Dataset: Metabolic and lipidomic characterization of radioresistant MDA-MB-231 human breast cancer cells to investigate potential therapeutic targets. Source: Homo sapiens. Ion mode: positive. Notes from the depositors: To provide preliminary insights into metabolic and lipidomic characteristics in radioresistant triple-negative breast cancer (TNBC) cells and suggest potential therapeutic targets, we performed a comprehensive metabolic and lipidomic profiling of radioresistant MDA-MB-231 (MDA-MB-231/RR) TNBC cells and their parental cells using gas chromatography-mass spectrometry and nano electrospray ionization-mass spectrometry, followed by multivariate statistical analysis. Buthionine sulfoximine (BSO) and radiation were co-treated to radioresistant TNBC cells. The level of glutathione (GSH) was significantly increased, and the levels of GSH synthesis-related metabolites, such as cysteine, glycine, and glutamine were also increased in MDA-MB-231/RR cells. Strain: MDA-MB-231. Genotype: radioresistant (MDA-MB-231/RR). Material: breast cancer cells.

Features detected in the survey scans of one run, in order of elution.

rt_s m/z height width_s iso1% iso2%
47 808.7 2.5e4 7 - -
47 763.7 2.1e4 4 - -
47 1041.6 2.0e4 6 - -
47 725.4 1.9e4 3 - -
47 832.7 3.0e4 3 - -
47 985.1 2.9e4 7 - -
47 687.0 2.1e4 5 - -
47 810.5 2.7e4 5 - -
47 797.6 2.4e4 5 - -
47 831.5 2.2e4 4 - -
47 790.6 1.9e4 5 - -
47 642.5 1.9e4 2 - -
47 623.2 2.2e4 1 - -
47 812.4 2.1e4 9 - -
47 629.3 2.0e4 2 - -
47 1170.3 2.0e4 1 - -
47 818.2 3.3e4 3 - -
47 586.2 2.9e4 6 - -
47 785.2 2.5e4 9 - -
47 742.6 2.2e4 1 - -
47 625.6 2.4e4 9 - -
47 577.9 2.4e4 6 - -
47 590.9 2.3e4 10 - -
47 631.9 2.1e4 1 - -
47 616.1 1.9e4 6 - -
47 640.1 2.1e4 6 - -
47 798.3 2.8e4 7 - -
47 684.2 2.7e4 3 - -
47 825.0 2.4e4 2 - -
48 611.5 3.0e4 8 - -
48 774.7 2.7e4 7 - -
48 1014.6 2.6e4 2 - -
48 825.0 2.6e4 11 - -
48 706.4 2.4e4 6 - -
48 622.2 2.1e4 5 - -
48 1037.7 2.0e4 5 - -
48 822.6 2.9e4 13 - -
48 768.5 2.7e4 5 61 -
48 1169.3 2.7e4 4 - -
48 850.7 2.3e4 3 - -
